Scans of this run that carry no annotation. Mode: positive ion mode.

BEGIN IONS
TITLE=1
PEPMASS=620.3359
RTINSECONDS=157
125.9932 3
186.9651 2
204.9754 3
269.9388 3
274.9335 3
287.9509 3
289.9421 5
290.9278 4
291.9410 3
292.9187 2
309.9547 4
329.9605 4
331.9536 11
333.9519 5
349.9655 3
351.9582 7
353.9551 5
371.9705 2
373.9656 4
393.9724 27
395.9688 4
411.9830 3
413.9786 15
415.9732 13
416.9683 2
455.9875 17
457.9838 7
475.9942 21
477.9906 40
478.9838 4
494.0058 2
540.0059 100
541.0093 11
558.0175 34
559.0190 5
602.0248 2
END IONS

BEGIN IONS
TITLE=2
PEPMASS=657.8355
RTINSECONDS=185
72.0808 10
127.0879 5
141.1031 3
158.0933 4
169.0974 20
175.1192 9
186.1244 31
187.1085 4
187.1273 3
197.0920 24
214.1189 100
215.1139 14
232.1405 11
244.0938 8
245.0780 14
258.1088 4
268.1655 10
312.1184 4
313.1867 10
315.1301 7
328.1963 4
329.1465 9
344.1457 16
345.1502 4
345.2249 5
411.1870 6
416.2620 13
428.2151 11
441.1604 4
458.1889 10
512.2368 4
540.2328 5
557.2566 9
602.3260 13
603.3287 4
657.8361 5
END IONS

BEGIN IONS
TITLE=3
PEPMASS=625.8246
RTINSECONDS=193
173.1287 3
201.1244 2
331.9561 2
351.9594 3
393.9723 3
415.9720 2
455.9875 3
475.9935 3
477.9901 5
478.9941 4
540.0067 11
541.0123 9
558.0181 3
559.0187 4
622.0283 47
623.0320 100
624.0336 18
END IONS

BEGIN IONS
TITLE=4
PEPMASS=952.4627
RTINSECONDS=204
155.0809 5
173.0907 7
199.1164 4
259.1060 7
276.1543 4
277.1099 4
387.1892 5
390.2013 14
391.2135 3
405.1954 3
459.2230 11
460.2310 3
477.2356 8
478.2347 4
530.2600 4
531.2708 3
563.2736 11
677.3127 3
952.4623 100
END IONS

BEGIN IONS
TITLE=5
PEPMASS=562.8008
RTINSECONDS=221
70.0663 13
86.0979 4
110.0712 2
120.0804 6
127.0513 3
129.1003 3
151.0398 5
155.0459 2
155.0798 3
157.0607 3
169.1338 4
171.0763 3
172.0729 11
183.1477 9
186.1259 5
197.1279 6
199.0717 4
211.1461 4
214.1216 11
215.1391 100
216.1421 17
217.0867 6
224.0676 2
241.0903 4
242.0756 3
259.1055 5
311.1731 3
313.1832 3
325.1180 3
343.1438 3
353.1131 4
370.1349 5
371.1263 3
388.1454 3
425.1708 3
440.1443 3
END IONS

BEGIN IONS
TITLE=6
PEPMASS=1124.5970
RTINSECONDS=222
215.1403 70
216.1423 6
311.1760 8
358.1768 5
370.1300 7
424.2513 8
425.2737 41
426.2788 18
487.2194 14
524.3290 8
559.2206 5
581.3753 8
584.0623 5
584.2289 13
601.2570 18
638.2985 5
638.3829 6
655.3100 6
665.2773 7
666.2730 13
672.3317 7
682.2480 7
682.3204 12
683.2993 49
684.3065 25
685.3100 7
700.3253 100
701.3365 26
797.3787 8
892.4553 5
893.4482 14
894.4273 7
910.4667 50
911.4642 12
912.4881 11
1124.5963 87
END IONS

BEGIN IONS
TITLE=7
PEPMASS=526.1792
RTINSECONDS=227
86.0976 5
120.0823 10
187.1084 3
200.1373 3
201.1185 5
215.1385 4
345.1648 3
351.1645 3
369.1742 5
387.1850 10
389.1961 3
405.1946 4
423.2019 4
441.2278 3
467.1393 8
485.1078 3
485.1532 44
486.1582 16
487.1469 4
503.1624 100
504.1671 19
505.1617 7
521.1778 4
END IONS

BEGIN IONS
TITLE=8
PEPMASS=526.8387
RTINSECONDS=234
86.0978 4
157.1327 5
171.1145 3
199.1081 2
227.1010 3
230.0855 4
248.0988 4
255.0666 40
256.0684 7
257.0706 2
260.1956 3
266.1126 3
274.0392 65
275.0400 7
277.0475 100
278.0498 4
283.0451 46
284.0447 4
292.0496 3
293.0132 7
295.0590 4
311.0246 9
329.0326 11
330.0407 4
486.2929 6
487.2994 3
END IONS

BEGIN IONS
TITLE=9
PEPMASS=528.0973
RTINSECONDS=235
120.0800 2
230.0842 3
248.0939 3
255.0661 13
266.1050 3
274.0394 13
275.0420 3
277.0475 100
278.0507 10
283.0442 8
293.0124 3
329.0335 6
END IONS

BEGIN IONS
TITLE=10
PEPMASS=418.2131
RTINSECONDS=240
130.0652 5
165.0925 22
235.1226 7
294.1359 100
295.1430 13
363.1730 5
END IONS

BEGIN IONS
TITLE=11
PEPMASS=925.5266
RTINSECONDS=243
129.1014 5
212.1048 4
215.1375 5
285.1622 4
372.2055 6
382.1808 4
401.2061 4
538.3143 5
623.3315 4
692.3383 4
710.3538 5
739.4485 4
740.4148 4
908.5109 5
922.0170 27
922.4122 4
923.0060 9
925.5237 100
END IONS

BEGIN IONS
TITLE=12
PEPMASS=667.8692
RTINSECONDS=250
70.0661 9
143.1189 5
147.1153 7
227.1700 5
229.1158 6
229.1571 16
300.1520 14
310.2076 5
351.0876 6
399.2283 6
470.2647 7
539.3489 5
622.0273 100
623.0284 10
END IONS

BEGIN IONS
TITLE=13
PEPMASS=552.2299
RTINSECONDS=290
147.1179 4
215.1841 8
357.2765 8
393.2110 9
395.2260 68
396.2297 10
397.2438 4
397.2728 6
411.2272 5
413.1912 6
413.2365 100
414.2415 16
429.2288 5
431.2480 32
432.2514 10
433.2448 4
465.2470 4
475.1859 6
493.1179 5
493.1944 71
494.1974 27
509.1865 10
511.2011 53
512.2075 29
END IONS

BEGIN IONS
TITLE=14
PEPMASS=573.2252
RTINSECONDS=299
166.0879 26
167.0926 5
283.0588 21
448.1403 100
449.1440 30
450.1393 6
END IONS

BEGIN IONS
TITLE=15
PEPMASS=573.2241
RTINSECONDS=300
166.0864 32
180.1015 5
283.0625 18
291.1675 7
448.1367 100
449.1427 37
450.1428 9
571.2593 5
END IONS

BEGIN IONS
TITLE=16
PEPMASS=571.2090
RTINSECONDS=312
142.9372 10
164.9202 6
214.9641 7
253.1922 6
283.0578 5
357.2759 8
393.3163 7
395.2242 26
396.2300 6
409.1775 8
411.2043 22
412.1982 8
413.1719 6
413.2368 46
414.2429 11
429.2022 13
431.2444 15
446.1259 16
447.1324 100
448.1359 60
449.1385 7
493.1924 35
494.1979 14
509.1755 6
511.2021 34
512.2103 19
513.2032 6
515.1938 6
518.3290 12
529.2110 20
533.1854 21
571.2045 19
END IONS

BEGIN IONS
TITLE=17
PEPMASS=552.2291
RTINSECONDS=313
107.0856 3
135.1162 3
147.1128 4
161.1349 5
175.1473 3
187.1455 2
201.1646 6
215.1793 5
251.0951 2
357.2785 5
393.2030 4
395.2266 71
396.2311 19
397.2295 2
397.2713 5
411.2160 3
413.2372 88
414.2403 18
415.2396 3
429.2356 2
431.2450 29
432.2466 8
433.2446 3
449.2560 9
493.1947 100
494.1965 31
495.1995 4
511.2022 95
512.2094 22
513.2039 7
515.1963 3
529.2143 58
530.2173 19
531.2092 2
547.2292 8
548.2310 6
END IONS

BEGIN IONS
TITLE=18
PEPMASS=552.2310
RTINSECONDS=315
107.0862 3
133.1030 4
135.1177 3
147.1176 4
149.1303 3
215.1832 3
251.0959 3
319.1586 3
357.2795 12
358.2876 3
395.2261 80
396.2289 15
397.2328 5
397.2750 6
411.2221 4
413.2364 100
414.2410 30
415.2487 5
417.1298 6
431.2469 41
432.2458 7
449.2578 9
450.2675 3
475.1837 3
493.1932 87
494.1966 18
495.2005 6
511.2050 98
512.2064 25
513.2145 8
529.2123 78
530.2191 27
531.2164 6
532.2266 4
547.2231 23
548.2253 7
END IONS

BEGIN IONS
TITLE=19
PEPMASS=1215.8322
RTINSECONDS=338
805.5328 3
821.5220 38
822.5264 19
823.5386 100
824.5440 47
825.5458 14
826.5491 3
827.5423 2
1215.8335 2
END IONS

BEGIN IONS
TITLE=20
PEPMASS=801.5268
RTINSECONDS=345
392.2837 4
411.2514 100
412.2539 21
413.2675 35
414.2723 10
432.2873 3
437.1882 5
END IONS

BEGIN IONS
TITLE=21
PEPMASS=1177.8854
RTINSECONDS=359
339.2691 6
357.2797 100
358.2829 26
359.2861 3
375.2900 19
376.2935 5
393.3004 2
767.5820 3
785.5928 16
786.5958 9
787.5995 2
END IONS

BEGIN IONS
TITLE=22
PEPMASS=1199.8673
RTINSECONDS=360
357.2794 3
413.2676 3
415.2826 100
416.2861 27
417.2888 4
433.2929 14
434.2966 4
608.4191 2
807.5737 18
808.5770 10
809.5818 3
END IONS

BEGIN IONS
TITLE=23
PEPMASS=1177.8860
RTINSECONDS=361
339.2691 6
357.2797 100
358.2830 26
359.2860 3
375.2900 18
376.2935 5
393.3003 2
767.5822 3
785.5926 14
786.5966 8
787.5993 2
END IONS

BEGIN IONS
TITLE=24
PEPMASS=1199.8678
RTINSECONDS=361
357.2799 2
413.2665 9
414.2707 2
415.2825 100
416.2863 26
417.2887 4
433.2935 13
434.2965 4
608.4198 2
807.5742 18
808.5779 10
809.5810 3
END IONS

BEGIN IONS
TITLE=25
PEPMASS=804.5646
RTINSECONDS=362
339.2690 2
355.2622 3
357.2794 44
358.2823 11
373.2754 3
375.2901 2
408.3117 3
409.3141 2
411.2654 3
412.2727 2
413.2664 58
414.2702 15
415.2820 100
416.2857 19
417.2870 2
433.2928 15
434.2963 3
608.4193 6
608.9203 4
609.4225 3
END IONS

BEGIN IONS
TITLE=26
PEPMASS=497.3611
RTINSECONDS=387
91.0549 5
93.0703 4
107.0850 10
109.0998 7
125.0986 4
133.0996 6
135.1169 9
147.1157 9
149.1371 4
151.1133 5
159.1213 4
163.1480 4
173.1348 7
177.1286 5
177.1664 4
189.1629 8
191.1785 9
195.1754 3
201.1635 4
219.1744 4
227.1818 4
231.2123 3
245.1854 4
263.2024 6
363.2989 4
381.3148 6
421.3462 6
422.3477 6
439.3569 10
440.3653 4
497.3597 100
END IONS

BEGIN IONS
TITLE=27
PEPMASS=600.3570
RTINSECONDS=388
559.3320 22
560.3351 9
561.3364 4
577.3411 100
578.3466 29
579.3495 5
585.3163 3
595.3499 29
596.3547 11
597.3584 3
END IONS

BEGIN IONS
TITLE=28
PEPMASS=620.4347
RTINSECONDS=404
125.9924 5
186.9638 3
245.9385 2
269.9348 4
287.9483 4
288.9346 2
289.9421 6
290.9281 4
291.9417 3
292.9225 3
309.9533 4
311.9491 2
329.9568 3
331.9555 11
333.9460 4
351.9590 7
352.9449 3
353.9563 5
373.9634 3
391.9799 3
393.9711 21
395.9665 4
413.9776 9
415.9736 14
455.9890 19
457.9810 5
475.9941 19
476.9937 2
477.9892 37
478.9879 6
496.0007 2
540.0060 100
541.0084 14
558.0182 36
559.0219 4
602.0236 4
END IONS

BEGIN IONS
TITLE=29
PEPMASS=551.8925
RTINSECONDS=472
389.2499 72
505.3373 78
509.2719 100
END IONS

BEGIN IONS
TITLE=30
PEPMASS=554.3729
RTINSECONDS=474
331.2097 5
389.2528 6
447.2907 5
551.6358 15
554.3718 100
END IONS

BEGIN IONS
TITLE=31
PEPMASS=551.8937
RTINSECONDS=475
117.0911 66
353.2647 100
389.2573 67
447.2904 79
509.2718 60
END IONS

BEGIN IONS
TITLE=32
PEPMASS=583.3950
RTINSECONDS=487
311.2942 4
583.3946 100
END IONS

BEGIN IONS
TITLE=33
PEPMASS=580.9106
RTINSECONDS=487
175.1340 97
389.2556 100
447.2935 99
END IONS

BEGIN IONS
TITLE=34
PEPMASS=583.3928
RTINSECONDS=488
447.2988 5
558.0231 8
583.3959 100
END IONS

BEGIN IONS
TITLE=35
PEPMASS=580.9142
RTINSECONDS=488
313.1959 56
447.2957 100
505.3374 58
END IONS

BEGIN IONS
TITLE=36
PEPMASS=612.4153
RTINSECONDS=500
140.0684 4
283.2646 9
371.2414 5
447.3007 5
609.3696 5
612.4147 100
END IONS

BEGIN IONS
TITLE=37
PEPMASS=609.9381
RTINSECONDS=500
283.2661 71
331.2064 73
531.2228 100
END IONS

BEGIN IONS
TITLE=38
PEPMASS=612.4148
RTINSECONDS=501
157.1017 3
389.2485 3
447.2849 4
612.4120 100
END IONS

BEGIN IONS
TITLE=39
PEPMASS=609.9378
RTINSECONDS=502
117.0905 71
389.2519 100
505.3357 53
END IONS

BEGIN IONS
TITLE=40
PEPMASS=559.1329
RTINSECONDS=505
73.0481 3
207.0305 3
209.0341 3
223.0641 19
224.0662 5
225.0601 14
227.0400 7
229.0229 2
266.9960 2
269.0031 5
281.0543 3
283.0514 3
285.0131 5
286.0079 2
287.0078 6
288.0137 3
299.0625 4
300.0646 4
301.0634 7
302.0601 4
355.0739 3
356.0736 8
357.0687 18
358.0699 7
359.0669 5
372.0995 3
373.0978 4
559.1321 100
END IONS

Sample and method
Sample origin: Acinonyx jubatus
Mass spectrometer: maXis
Run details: material: feces; health: healthy
Study: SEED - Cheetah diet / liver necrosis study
